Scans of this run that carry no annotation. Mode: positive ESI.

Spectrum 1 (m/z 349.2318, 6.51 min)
(111.1160, 3)|(135.1165, 4)|(163.0306, 4)|(178.1008, 4)|(180.1413, 4)|(184.0923, 4)|(184.1706, 3)|(219.1778, 4)|(223.1351, 4)|(227.1068, 4)|(229.0677, 4)|(249.1473, 3)|(253.1086, 5)|(256.8365, 3)|(260.1485, 5)|(275.1119, 7)|(299.2050, 3)|(302.8897, 3)|(303.1981, 4)|(305.2149, 3)|(307.1513, 3)|(315.1842, 4)|(320.2253, 4)|(343.1638, 3)|(347.0831, 5)|(347.1657, 5)|(347.2168, 20)|(349.2349, 100)

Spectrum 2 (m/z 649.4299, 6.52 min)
(177.1242, 11)|(207.0997, 5)|(229.0771, 4)|(235.1315, 14)|(335.1897, 6)|(337.2343, 100)|(338.2390, 16)

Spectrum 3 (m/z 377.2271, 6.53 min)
(133.0888, 2)|(142.0734, 3)|(151.1041, 2)|(174.1306, 2)|(175.1485, 2)|(192.1362, 2)|(195.1329, 2)|(196.0905, 3)|(209.9995, 2)|(229.0713, 2)|(234.1835, 2)|(243.1543, 3)|(251.0887, 3)|(266.1434, 2)|(279.1302, 2)|(280.1154, 2)|(280.2387, 4)|(297.2360, 3)|(301.1436, 3)|(312.1449, 2)|(316.2126, 2)|(326.6964, 2)|(353.1789, 2)|(359.1563, 2)|(363.2896, 3)|(371.2177, 3)|(375.2515, 37)|(377.2304, 100)

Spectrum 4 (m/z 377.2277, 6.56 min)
(128.9630, 2)|(149.0949, 2)|(161.0212, 2)|(163.0760, 2)|(168.1345, 2)|(195.1607, 2)|(239.0994, 2)|(245.1758, 2)|(261.1087, 2)|(261.2159, 2)|(285.1680, 2)|(297.2452, 2)|(298.3580, 2)|(304.2276, 2)|(309.1813, 2)|(316.9173, 2)|(318.7198, 2)|(335.1396, 2)|(335.1781, 2)|(339.1732, 2)|(352.7302, 2)|(353.2012, 3)|(355.2317, 2)|(357.1211, 2)|(375.1116, 2)|(375.1891, 3)|(375.2501, 38)|(377.2293, 100)

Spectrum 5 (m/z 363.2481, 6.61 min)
(123.0361, 1)|(137.0231, 1)|(150.0806, 1)|(151.0673, 1)|(164.1085, 1)|(181.0956, 1)|(193.0862, 1)|(193.1440, 2)|(195.0799, 1)|(209.1203, 1)|(222.1426, 2)|(231.0851, 1)|(233.1598, 1)|(234.1461, 12)|(235.1460, 2)|(263.1658, 1)|(271.1670, 2)|(277.1715, 1)|(320.8906, 1)|(322.0468, 1)|(325.6824, 1)|(343.2474, 1)|(344.1920, 1)|(344.7425, 1)|(346.2770, 1)|(361.1862, 2)|(361.2337, 21)|(363.2505, 100)

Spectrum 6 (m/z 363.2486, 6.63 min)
(108.0489, 1)|(164.1044, 1)|(222.1499, 1)|(229.0715, 1)|(233.1375, 1)|(234.1454, 13)|(235.1476, 2)|(237.2228, 1)|(259.1922, 1)|(262.1778, 1)|(346.2741, 1)|(360.3418, 1)|(361.0360, 1)|(361.2354, 3)|(363.2513, 100)

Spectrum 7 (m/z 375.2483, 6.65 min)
(100.0751, 3)|(123.0988, 10)|(151.0993, 3)|(152.1188, 3)|(166.0813, 7)|(181.1307, 3)|(209.1150, 3)|(211.0652, 3)|(234.2311, 3)|(245.0553, 3)|(245.1686, 3)|(247.0493, 3)|(253.1714, 3)|(260.2026, 5)|(274.1482, 3)|(274.1845, 5)|(276.1945, 3)|(291.1244, 3)|(308.9148, 3)|(334.1348, 3)|(353.2011, 4)|(359.3324, 3)|(371.2064, 4)|(372.2856, 6)|(373.1933, 3)|(373.2344, 12)|(373.2913, 8)|(375.2499, 100)

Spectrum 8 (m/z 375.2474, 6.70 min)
(105.0691, 4)|(122.0990, 4)|(142.0193, 4)|(148.0764, 4)|(151.1022, 5)|(191.1450, 5)|(249.1317, 5)|(257.2006, 5)|(259.1866, 4)|(261.2030, 4)|(265.1971, 4)|(276.1996, 4)|(277.1396, 4)|(277.1993, 4)|(279.2011, 5)|(303.1153, 4)|(307.2250, 6)|(311.1728, 4)|(324.1376, 5)|(335.3047, 4)|(341.2625, 4)|(346.1794, 5)|(355.2216, 4)|(357.1975, 4)|(360.2321, 4)|(373.2328, 6)|(373.2855, 5)|(375.2520, 100)

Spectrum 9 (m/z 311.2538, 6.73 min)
(107.9643, 7)|(139.0744, 8)|(141.1264, 7)|(151.1143, 9)|(163.1120, 7)|(171.1159, 7)|(175.1436, 9)|(188.9662, 8)|(206.0900, 6)|(206.9252, 6)|(228.1429, 6)|(248.1460, 6)|(252.1564, 7)|(257.0982, 8)|(268.1187, 6)|(272.9276, 7)|(277.2141, 10)|(278.1841, 6)|(279.2341, 7)|(293.0674, 7)|(309.1316, 7)|(309.2252, 7)|(311.2555, 100)

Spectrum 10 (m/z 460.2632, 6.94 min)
(109.1007, 9)|(155.1487, 8)|(167.0786, 9)|(171.0816, 10)|(209.1185, 9)|(210.9097, 9)|(251.0138, 8)|(256.1419, 8)|(265.1403, 22)|(277.0932, 8)|(278.1710, 9)|(301.1053, 8)|(309.2049, 11)|(323.0062, 9)|(331.2279, 8)|(337.6742, 10)|(339.0141, 9)|(339.2047, 8)|(343.7026, 9)|(363.1921, 9)|(363.2370, 8)|(382.2884, 9)|(391.1890, 10)|(394.2576, 8)|(405.3728, 8)|(419.2425, 10)|(440.3509, 10)|(460.2683, 100)

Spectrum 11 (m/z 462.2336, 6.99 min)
(124.0897, 8)|(163.0714, 10)|(177.0480, 9)|(177.0889, 8)|(178.0956, 9)|(217.0820, 8)|(219.0994, 9)|(226.9121, 9)|(245.1093, 8)|(263.1331, 7)|(288.9220, 9)|(301.1638, 9)|(331.2242, 7)|(339.0359, 8)|(350.8945, 9)|(351.2766, 9)|(374.3176, 8)|(380.1393, 9)|(381.2866, 8)|(393.0096, 8)|(393.2227, 9)|(418.8512, 9)|(428.2394, 9)|(431.2101, 9)|(434.1288, 8)|(460.2631, 15)|(460.3385, 14)|(462.2381, 100)

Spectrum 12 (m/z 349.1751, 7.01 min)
(91.0613, 9)|(105.0702, 7)|(121.0643, 9)|(121.1015, 13)|(148.0861, 8)|(165.1206, 8)|(177.0878, 7)|(191.1807, 7)|(235.1307, 34)|(236.1295, 7)|(262.2139, 7)|(266.2119, 9)|(283.0186, 8)|(291.2204, 8)|(305.2800, 7)|(307.0680, 8)|(311.7172, 7)|(315.2751, 12)|(317.0466, 8)|(324.8403, 8)|(332.2902, 12)|(333.2806, 16)|(334.2791, 11)|(334.8930, 9)|(347.1755, 11)|(347.2206, 24)|(347.2556, 35)|(349.1768, 100)

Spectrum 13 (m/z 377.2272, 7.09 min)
(109.0610, 10)|(135.0557, 10)|(147.9429, 9)|(149.0576, 10)|(151.0946, 9)|(163.1068, 9)|(175.1514, 17)|(204.0690, 9)|(214.1271, 9)|(248.1569, 26)|(260.1644, 9)|(261.2152, 12)|(262.1876, 11)|(263.9049, 8)|(267.2315, 16)|(276.1555, 16)|(283.1755, 10)|(308.2020, 11)|(309.9585, 9)|(311.2550, 10)|(332.1916, 9)|(355.1197, 8)|(357.7350, 8)|(357.9458, 9)|(360.7945, 11)|(373.2003, 9)|(375.2503, 100)|(377.2310, 89)

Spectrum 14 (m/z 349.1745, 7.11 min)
(121.0992, 5)|(133.1028, 6)|(135.0797, 8)|(165.1160, 6)|(166.0923, 5)|(167.0809, 8)|(171.0689, 6)|(188.0096, 6)|(190.1334, 6)|(191.1390, 14)|(192.1432, 9)|(199.1495, 6)|(209.1470, 11)|(221.1061, 6)|(223.1350, 11)|(247.1404, 6)|(287.1820, 6)|(293.2445, 6)|(297.1736, 8)|(305.2879, 7)|(331.3144, 6)|(333.2833, 6)|(334.2809, 6)|(340.4003, 6)|(347.1272, 6)|(347.1837, 6)|(347.2189, 39)|(349.1763, 100)

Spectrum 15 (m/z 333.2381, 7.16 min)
(135.0803, 5)|(151.1117, 5)|(153.0163, 7)|(164.0715, 5)|(183.0728, 5)|(192.0730, 6)|(195.1359, 5)|(204.1017, 5)|(207.0911, 4)|(217.1198, 5)|(219.1746, 5)|(220.9373, 11)|(225.1254, 5)|(235.1278, 6)|(268.0695, 5)|(280.2690, 7)|(281.1461, 5)|(295.8026, 5)|(303.8983, 6)|(304.1134, 5)|(305.2947, 5)|(309.1006, 6)|(312.9195, 5)|(325.1267, 5)|(326.1862, 5)|(331.2245, 26)|(331.7159, 5)|(333.2390, 100)

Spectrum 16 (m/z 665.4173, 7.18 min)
(165.0906, 7)|(191.1394, 7)|(211.0629, 7)|(235.1251, 6)|(251.1273, 6)|(298.9058, 7)|(309.1641, 6)|(309.2061, 7)|(310.1687, 7)|(311.2537, 22)|(329.2133, 8)|(330.2325, 7)|(333.1593, 10)|(363.2414, 15)|(375.2386, 9)|(377.2655, 15)|(379.2241, 7)|(400.2516, 7)|(403.2516, 8)|(480.2635, 7)|(514.7752, 8)|(517.2721, 12)|(518.2830, 6)|(563.3137, 7)|(588.2736, 8)|(592.2678, 7)|(663.4526, 11)|(665.4180, 100)

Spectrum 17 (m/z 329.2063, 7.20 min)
(117.0682, 3)|(119.0816, 3)|(139.0135, 3)|(149.1342, 4)|(163.1171, 4)|(186.8980, 3)|(209.0551, 3)|(215.1246, 3)|(215.1801, 4)|(220.0982, 3)|(237.1743, 3)|(253.1657, 4)|(257.2387, 3)|(263.2073, 3)|(268.2198, 3)|(273.1118, 3)|(287.3509, 3)|(294.9615, 3)|(299.1879, 3)|(300.1940, 3)|(309.1745, 3)|(316.0648, 3)|(326.2741, 3)|(327.1847, 6)|(327.2266, 4)|(327.2820, 3)|(327.3786, 3)|(329.2097, 100)

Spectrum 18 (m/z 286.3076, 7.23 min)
(131.0897, 6)|(157.1061, 7)|(162.9771, 7)|(176.8994, 7)|(195.9012, 8)|(203.9552, 7)|(205.0595, 7)|(214.0484, 7)|(214.9112, 9)|(224.0753, 6)|(224.9044, 7)|(226.1687, 6)|(240.9158, 6)|(243.1049, 9)|(244.9860, 6)|(245.0545, 7)|(260.9192, 6)|(262.9453, 9)|(266.2476, 7)|(267.0894, 6)|(268.3008, 7)|(269.2504, 7)|(274.0891, 7)|(276.9170, 9)|(277.1290, 9)|(284.2939, 9)|(284.3331, 24)|(286.3103, 100)

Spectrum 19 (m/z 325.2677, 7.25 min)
(121.0596, 40)|(121.1056, 37)|(122.1064, 44)|(125.1370, 42)|(129.0467, 36)|(151.1507, 39)|(186.2261, 45)|(189.1245, 43)|(201.1536, 37)|(211.0971, 38)|(219.2128, 38)|(221.1075, 65)|(235.1581, 38)|(239.0595, 52)|(259.1955, 44)|(259.2436, 38)|(264.1375, 50)|(282.2783, 41)|(285.2776, 45)|(286.3095, 43)|(295.1147, 38)|(295.3199, 45)|(303.2807, 38)|(305.2440, 61)|(306.2480, 38)|(308.1842, 38)|(323.2191, 56)|(323.2518, 100)

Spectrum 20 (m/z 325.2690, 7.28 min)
(111.1203, 8)|(135.1152, 9)|(148.9933, 8)|(171.0119, 10)|(231.9012, 11)|(243.1302, 8)|(263.9118, 14)|(277.2522, 12)|(284.0172, 9)|(285.2975, 8)|(286.3147, 10)|(293.2584, 9)|(305.2500, 10)|(307.1551, 9)|(310.9094, 10)|(323.2172, 9)|(323.2958, 8)|(325.2731, 100)

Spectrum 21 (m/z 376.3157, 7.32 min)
(115.0781, 1)|(133.0867, 1)|(133.1464, 1)|(135.0525, 1)|(150.0419, 1)|(161.0921, 1)|(183.0835, 1)|(209.1008, 1)|(234.1003, 1)|(245.1823, 1)|(253.1051, 1)|(260.2316, 1)|(267.2294, 1)|(283.9797, 1)|(285.2019, 1)|(287.6946, 1)|(289.9034, 1)|(295.7067, 1)|(301.1322, 1)|(305.0929, 1)|(312.9158, 1)|(325.1588, 1)|(329.2091, 2)|(335.1909, 1)|(351.6697, 1)|(355.2020, 1)|(374.1552, 1)|(376.3180, 100)

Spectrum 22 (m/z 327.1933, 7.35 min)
(127.0693, 5)|(195.0802, 4)|(247.0807, 4)|(252.1624, 4)|(267.2725, 4)|(270.9152, 5)|(282.9041, 5)|(289.0736, 6)|(300.9077, 4)|(306.2412, 4)|(325.1675, 4)|(325.2712, 100)|(327.1969, 85)

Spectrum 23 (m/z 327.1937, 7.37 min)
(109.1044, 4)|(125.0623, 4)|(162.9717, 6)|(267.2647, 4)|(280.9086, 4)|(321.2175, 5)|(325.2705, 100)|(327.1960, 52)

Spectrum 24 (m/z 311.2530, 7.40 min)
(158.9620, 8)|(169.1891, 7)|(175.1090, 8)|(197.0254, 8)|(208.1089, 10)|(213.0187, 6)|(213.1610, 8)|(219.2128, 9)|(221.8937, 7)|(245.8651, 7)|(248.8923, 7)|(249.0775, 7)|(249.1844, 6)|(252.0959, 7)|(266.9104, 7)|(268.9205, 7)|(269.2698, 7)|(273.2527, 6)|(273.9209, 7)|(279.2235, 10)|(287.6979, 7)|(293.1750, 6)|(295.2297, 7)|(303.1837, 6)|(309.1732, 7)|(309.2398, 18)|(309.3208, 6)|(311.2551, 100)

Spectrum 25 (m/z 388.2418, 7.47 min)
(104.9943, 7)|(117.0700, 8)|(131.0144, 7)|(133.0980, 8)|(143.0667, 8)|(148.1219, 7)|(149.0243, 7)|(164.0713, 14)|(174.0619, 7)|(217.1264, 9)|(219.1124, 7)|(227.1213, 8)|(230.1186, 7)|(245.0604, 8)|(256.8837, 8)|(262.1724, 13)|(273.1419, 13)|(279.2333, 7)|(285.1464, 13)|(293.1245, 7)|(293.1943, 8)|(304.9569, 8)|(369.2331, 13)|(370.2628, 7)|(385.2884, 18)|(386.2119, 7)|(386.2756, 8)|(388.2459, 100)

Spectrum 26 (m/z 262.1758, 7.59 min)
(95.0837, 5)|(135.0526, 6)|(137.1353, 7)|(149.0708, 7)|(166.0764, 8)|(204.0577, 6)|(205.0369, 6)|(210.1181, 8)|(221.0261, 7)|(232.9265, 7)|(234.1218, 6)|(239.0906, 6)|(239.8852, 5)|(241.1013, 6)|(251.0986, 5)|(262.1781, 100)

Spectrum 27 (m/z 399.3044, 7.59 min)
(105.0659, 19)|(119.0848, 9)|(121.1035, 11)|(131.0944, 9)|(142.0997, 10)|(148.0713, 9)|(159.0827, 9)|(171.0143, 10)|(182.0816, 10)|(200.0713, 9)|(244.9550, 8)|(258.1826, 9)|(274.1816, 8)|(275.2141, 9)|(286.2102, 9)|(287.1955, 9)|(299.1635, 9)|(303.1182, 9)|(303.1771, 8)|(308.2090, 9)|(325.2237, 8)|(328.9348, 9)|(351.8716, 10)|(359.7669, 11)|(381.2922, 9)|(383.2964, 8)|(397.4011, 10)|(399.3093, 100)

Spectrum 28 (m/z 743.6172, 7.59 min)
(262.1772, 9)|(374.3038, 100)|(375.3044, 25)|(376.3144, 11)|(392.3087, 16)

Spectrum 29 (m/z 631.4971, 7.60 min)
(262.1775, 100)|(263.1259, 10)|(263.1798, 12)|(374.3046, 6)|(375.3060, 4)|(392.3134, 46)|(393.3163, 9)|(394.3205, 6)

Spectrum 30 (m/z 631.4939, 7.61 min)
(262.1770, 100)|(263.1804, 14)|(264.1285, 7)|(288.2762, 4)|(288.9187, 4)|(374.3002, 6)|(392.3141, 42)|(393.3184, 11)|(394.3315, 9)

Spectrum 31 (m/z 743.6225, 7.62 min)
(137.1355, 5)|(192.1401, 6)|(211.1735, 5)|(215.1393, 5)|(218.1508, 5)|(226.1872, 5)|(263.1816, 5)|(281.1229, 6)|(282.9684, 5)|(337.3414, 6)|(373.2309, 9)|(374.2042, 6)|(374.2323, 5)|(374.3040, 100)|(375.1499, 6)|(375.3095, 16)|(376.3114, 12)|(377.3434, 5)|(378.3526, 6)|(390.2880, 6)|(392.3137, 18)|(392.3629, 6)|(393.2229, 5)|(409.1122, 5)|(427.2599, 5)|(440.3258, 5)|(518.2809, 5)|(579.3672, 5)

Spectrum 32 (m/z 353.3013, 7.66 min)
(109.1024, 9)|(128.1432, 7)|(133.1065, 6)|(138.1322, 5)|(142.1582, 19)|(173.1341, 7)|(177.1661, 5)|(193.1543, 11)|(196.1678, 5)|(201.0859, 5)|(208.1703, 6)|(209.1510, 9)|(210.1840, 29)|(211.1899, 10)|(212.1998, 6)|(226.1775, 5)|(228.1903, 6)|(229.1763, 7)|(267.1626, 5)|(285.1773, 7)|(299.2684, 5)|(303.1854, 8)|(332.2170, 12)|(335.2956, 30)|(336.2963, 11)|(351.1936, 7)|(351.2596, 6)|(353.3044, 100)

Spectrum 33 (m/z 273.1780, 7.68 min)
(53.0183, 4)|(104.0771, 5)|(107.0854, 5)|(109.0281, 3)|(117.0900, 4)|(122.0938, 4)|(126.1404, 5)|(159.0430, 4)|(168.0966, 5)|(201.0557, 4)|(211.2087, 4)|(212.2110, 4)|(213.2143, 5)|(219.0657, 5)|(229.2168, 13)|(229.9387, 5)|(230.2205, 38)|(231.2260, 5)|(248.2298, 10)|(271.2440, 4)|(271.2866, 4)|(273.1821, 100)

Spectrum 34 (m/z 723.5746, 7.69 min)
(262.1743, 6)|(267.1625, 6)|(285.1731, 8)|(303.1867, 6)|(304.1831, 5)|(374.3034, 100)|(375.3054, 19)|(392.3110, 6)|(495.3722, 16)|(513.3827, 10)

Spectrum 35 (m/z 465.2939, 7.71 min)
(96.0197, 5)|(215.0781, 5)|(255.1777, 5)|(265.1390, 13)|(282.0618, 5)|(295.0991, 26)|(296.1042, 24)|(297.1055, 7)|(298.1176, 5)|(331.2244, 6)|(351.1573, 25)|(352.1645, 34)|(353.1700, 56)|(353.2363, 6)|(354.1740, 9)|(355.1747, 5)|(365.2168, 5)|(370.8104, 6)|(387.9521, 5)|(393.1875, 5)|(408.2250, 32)|(409.2321, 40)|(410.2386, 17)|(450.2672, 5)|(462.2523, 5)|(463.2977, 6)|(463.3360, 5)|(465.2983, 100)

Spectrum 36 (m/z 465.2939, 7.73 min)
(93.0704, 4)|(146.0658, 4)|(179.1012, 4)|(209.1070, 4)|(224.0639, 5)|(243.0527, 4)|(254.1200, 4)|(260.2001, 4)|(265.1398, 12)|(267.1714, 4)|(295.0980, 7)|(296.0983, 13)|(297.1015, 10)|(301.0742, 4)|(323.1618, 4)|(338.2486, 4)|(351.1579, 16)|(351.1930, 5)|(352.1638, 18)|(352.7501, 5)|(353.1725, 28)|(354.1785, 11)|(355.1803, 4)|(408.2271, 40)|(409.2353, 44)|(410.2348, 16)|(463.2954, 5)|(465.2972, 100)

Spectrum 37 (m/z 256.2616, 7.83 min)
(102.0903, 7)|(109.0652, 3)|(128.8955, 2)|(141.9930, 3)|(144.0514, 3)|(146.9883, 2)|(164.1099, 2)|(165.1646, 2)|(177.1326, 2)|(178.9864, 2)|(180.0798, 3)|(184.9763, 3)|(185.1306, 2)|(205.1481, 2)|(205.9185, 2)|(212.0672, 2)|(213.9233, 3)|(225.1195, 2)|(225.1404, 2)|(227.1577, 2)|(237.1465, 2)|(238.1897, 2)|(241.0705, 2)|(251.9414, 2)|(253.1212, 2)|(256.2634, 100)

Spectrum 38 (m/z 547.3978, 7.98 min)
(97.0661, 7)|(146.0636, 7)|(149.1296, 8)|(215.0958, 8)|(273.1785, 8)|(277.1698, 7)|(287.2874, 7)|(292.9454, 8)|(293.1786, 35)|(293.2623, 7)|(294.1822, 28)|(295.2029, 8)|(299.1979, 9)|(308.1436, 7)|(311.1906, 100)|(312.1945, 33)|(313.1944, 11)|(329.2057, 45)|(330.2031, 16)|(332.2181, 8)|(347.2657, 10)|(465.3384, 7)|(466.5284, 7)|(476.2816, 7)|(519.1022, 9)|(523.4238, 8)|(545.3801, 18)|(547.4037, 37)

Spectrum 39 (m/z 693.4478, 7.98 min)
(127.0742, 8)|(175.0361, 8)|(175.1203, 10)|(202.9651, 8)|(241.1268, 8)|(244.1341, 7)|(254.1394, 7)|(263.0948, 7)|(265.1473, 13)|(288.9158, 8)|(291.1353, 8)|(293.1844, 8)|(310.1979, 8)|(335.2141, 15)|(367.2512, 8)|(374.0527, 7)|(379.2085, 12)|(384.2178, 8)|(387.2081, 9)|(390.1982, 8)|(493.2754, 12)|(545.3089, 18)|(547.3795, 7)|(691.4457, 22)|(691.4599, 18)|(691.4736, 31)|(691.6711, 7)|(693.4555, 100)

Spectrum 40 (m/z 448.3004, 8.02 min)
(107.9642, 7)|(141.0907, 7)|(152.0698, 8)|(158.9595, 7)|(189.0897, 13)|(193.1060, 13)|(220.0948, 8)|(223.1412, 9)|(277.1175, 8)|(289.2158, 7)|(296.1072, 9)|(331.2199, 7)|(344.2164, 7)|(345.1867, 7)|(351.2443, 8)|(360.2468, 19)|(361.2669, 9)|(373.2663, 7)|(374.2702, 7)|(376.2518, 12)|(377.2530, 7)|(381.2608, 7)|(429.1617, 7)|(434.3726, 10)|(445.2861, 15)|(445.7768, 8)|(446.2080, 8)|(448.3031, 100)

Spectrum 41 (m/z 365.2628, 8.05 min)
(105.0741, 9)|(106.0414, 8)|(153.1248, 8)|(158.9637, 15)|(163.1501, 7)|(165.0854, 7)|(169.1118, 9)|(179.0693, 100)|(180.0683, 12)|(199.0171, 9)|(221.0766, 8)|(222.1225, 9)|(233.1888, 12)|(235.1219, 7)|(240.1444, 8)|(249.1471, 10)|(275.0624, 8)|(281.1230, 7)|(299.1977, 24)|(310.1165, 8)|(316.1815, 7)|(319.2253, 7)|(326.2764, 11)|(345.1614, 8)|(347.2661, 8)|(363.1810, 13)|(363.2531, 12)|(365.2649, 45)

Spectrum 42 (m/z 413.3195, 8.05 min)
(119.0860, 10)|(133.1006, 6)|(134.9393, 9)|(181.1257, 10)|(189.0865, 8)|(199.1210, 7)|(207.1629, 6)|(237.2263, 6)|(251.1429, 6)|(254.9581, 8)|(265.1644, 6)|(273.0919, 8)|(311.1835, 8)|(317.1696, 6)|(329.2094, 6)|(351.7075, 6)|(371.1844, 6)|(372.0873, 6)|(375.6702, 6)|(376.3427, 6)|(377.3180, 8)|(377.3541, 6)|(389.3445, 7)|(393.2857, 7)|(395.2874, 7)|(413.3220, 100)

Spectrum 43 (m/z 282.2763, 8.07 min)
(93.9808, 8)|(106.0353, 8)|(110.8938, 8)|(111.0846, 9)|(121.1343, 10)|(128.1081, 13)|(135.1165, 9)|(137.1284, 8)|(142.1236, 9)|(149.1328, 9)|(151.1447, 8)|(156.1347, 10)|(163.1527, 10)|(164.1417, 10)|(171.1107, 8)|(177.1698, 9)|(198.1813, 17)|(219.1720, 9)|(223.2095, 13)|(224.1383, 8)|(225.2242, 10)|(240.2370, 8)|(247.2447, 23)|(261.2444, 8)|(265.2497, 34)|(267.7506, 8)|(274.1357, 9)|(282.2792, 100)

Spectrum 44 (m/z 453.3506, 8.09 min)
(150.0641, 11)|(169.1300, 8)|(174.9910, 6)|(192.1037, 8)|(201.0468, 10)|(209.1645, 7)|(212.1370, 7)|(219.2074, 7)|(224.0966, 7)|(227.0590, 7)|(263.1201, 7)|(298.0598, 9)|(299.1638, 9)|(304.2701, 7)|(307.0992, 8)|(309.1675, 8)|(315.2868, 10)|(327.2048, 7)|(371.1321, 9)|(373.0633, 8)|(383.8425, 7)|(407.1337, 7)|(416.9348, 7)|(432.2646, 6)|(432.3018, 9)|(434.2946, 7)|(450.3429, 8)|(453.3565, 100)

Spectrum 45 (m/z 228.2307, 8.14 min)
(95.0876, 8)|(97.1011, 7)|(98.0960, 7)|(103.0882, 7)|(108.0056, 12)|(109.0984, 9)|(114.0556, 7)|(114.9714, 7)|(117.0789, 11)|(123.1192, 8)|(124.1228, 7)|(128.9474, 8)|(144.0829, 11)|(145.9548, 6)|(174.0993, 6)|(176.1194, 7)|(184.9627, 8)|(185.1252, 9)|(186.1258, 10)|(204.1515, 8)|(207.1455, 9)|(210.2169, 11)|(211.2245, 7)|(213.9291, 7)|(217.9888, 6)|(222.9715, 8)|(223.0963, 6)|(228.2339, 100)

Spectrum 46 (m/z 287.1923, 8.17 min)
(111.1140, 8)|(119.0883, 9)|(123.1161, 10)|(131.1105, 9)|(149.0928, 8)|(187.0858, 9)|(208.2271, 11)|(214.1332, 8)|(220.9361, 8)|(227.1010, 7)|(233.0847, 13)|(243.2354, 14)|(244.2362, 22)|(245.1796, 8)|(245.2450, 9)|(247.1125, 9)|(248.1429, 11)|(253.1499, 8)|(255.1425, 8)|(262.2008, 8)|(267.1517, 9)|(267.2461, 9)|(275.2045, 9)|(281.1835, 8)|(284.1714, 8)|(284.2520, 8)|(285.2698, 8)|(287.1960, 100)

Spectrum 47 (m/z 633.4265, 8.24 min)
(135.1149, 7)|(145.0975, 8)|(163.0415, 7)|(166.0891, 9)|(175.1117, 7)|(177.0555, 7)|(180.1063, 6)|(209.1168, 7)|(210.1202, 11)|(226.9508, 9)|(235.1416, 8)|(245.1915, 7)|(250.1215, 7)|(277.1302, 7)|(288.9179, 8)|(304.2673, 9)|(318.1694, 8)|(321.1051, 7)|(337.1640, 8)|(344.8724, 7)|(347.2213, 19)|(348.2290, 7)|(353.2794, 7)|(421.2567, 8)|(560.3686, 7)|(610.7911, 7)|(631.4048, 7)|(633.4269, 100)

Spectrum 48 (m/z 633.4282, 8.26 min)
(144.0542, 6)|(158.9637, 6)|(205.0938, 8)|(226.9534, 9)|(249.1061, 6)|(277.1346, 6)|(279.2404, 7)|(290.1611, 9)|(309.2081, 7)|(329.2112, 10)|(330.2183, 8)|(338.1653, 10)|(347.2175, 20)|(348.2238, 9)|(389.2342, 6)|(395.3167, 6)|(421.2620, 7)|(423.3392, 6)|(424.2160, 6)|(430.9142, 11)|(489.3407, 11)|(508.7903, 6)|(519.3239, 6)|(531.3352, 7)|(586.3433, 6)|(609.8328, 6)|(631.4130, 12)|(633.4343, 100)

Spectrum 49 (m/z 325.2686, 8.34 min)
(112.9318, 5)|(114.0513, 5)|(159.1202, 5)|(173.0870, 5)|(217.0699, 7)|(247.0871, 4)|(268.1542, 7)|(281.1794, 4)|(285.2827, 4)|(292.1750, 6)|(323.1844, 6)|(323.2576, 5)|(323.2989, 6)|(325.2708, 100)

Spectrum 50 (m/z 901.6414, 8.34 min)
(291.1688, 6)|(331.1801, 5)|(348.2369, 5)|(374.2545, 5)|(376.2796, 5)|(376.3135, 6)|(390.2771, 11)|(420.1917, 4)|(444.1505, 8)|(454.3085, 4)|(462.3200, 100)|(463.3157, 33)|(465.3882, 4)|(466.5346, 9)|(484.3759, 6)|(485.4058, 9)|(490.1444, 6)|(519.1684, 5)|(541.1230, 5)|(549.2650, 5)|(568.4141, 4)|(633.2625, 6)|(648.1949, 5)|(696.8342, 6)|(738.3530, 5)|(771.0762, 5)|(820.5076, 5)|(862.3911, 5)

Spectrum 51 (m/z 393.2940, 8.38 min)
(149.0196, 6)|(149.0967, 11)|(165.0856, 7)|(177.1261, 29)|(178.1259, 11)|(208.1785, 7)|(222.1603, 20)|(223.1651, 9)|(234.1100, 7)|(250.1888, 10)|(251.0486, 9)|(251.1608, 9)|(263.1594, 17)|(264.1666, 7)|(279.1971, 17)|(285.1710, 7)|(290.1888, 8)|(291.1925, 30)|(292.1964, 8)|(293.1832, 6)|(299.1262, 6)|(348.2940, 8)|(350.2679, 22)|(351.2724, 12)|(375.2857, 22)|(380.1434, 7)|(391.4017, 7)|(393.2992, 100)

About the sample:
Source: Cyanobacteria
Mass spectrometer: maXis
Preparation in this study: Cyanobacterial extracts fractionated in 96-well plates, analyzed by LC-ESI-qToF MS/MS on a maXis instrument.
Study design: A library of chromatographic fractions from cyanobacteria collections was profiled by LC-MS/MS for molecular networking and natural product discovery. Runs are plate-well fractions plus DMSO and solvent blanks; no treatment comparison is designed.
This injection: method: LC-ESI-qToF MS/MS, maXis
Data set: Cyanobacteria
Repository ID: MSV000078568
